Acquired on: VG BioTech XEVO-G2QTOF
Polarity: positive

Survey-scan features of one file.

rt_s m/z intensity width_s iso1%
44 114.988 4.6e2 2 -
277 591.283 2.6e3 3 -
277 590.281 2.3e3 3 -
322 486.264 1.0e2 3 -
323 299.164 1.0e2 6 -
323 503.267 4.9e2 6 32
323 125.097 8.5e1 9 -
324 503.273 4.1e2 6 38
325 485.246 1.7e2 7 -
327 169.085 7.3e2 13 9
327 467.238 1.8e2 5 -
328 503.251 1.6e2 7 -
329 153.090 3.9e1 9 -
329 315.154 2.6e1 7 -
331 123.076 6.8e1 6 -
331 432.223 5.9e1 8 -
414 974.532 1.7e3 3 -
414 469.260 1.1e3 4 -
414 470.260 5.9e2 3 -
414 433.235 3.7e2 5 -
414 434.240 3.0e2 3 -
415 169.084 6.6e2 6 -
415 976.534 2.4e2 3 -
720 102.128 3.0e1 8 -
741 102.128 8.3e1 8 -
757 102.127 1.1e2 7 -
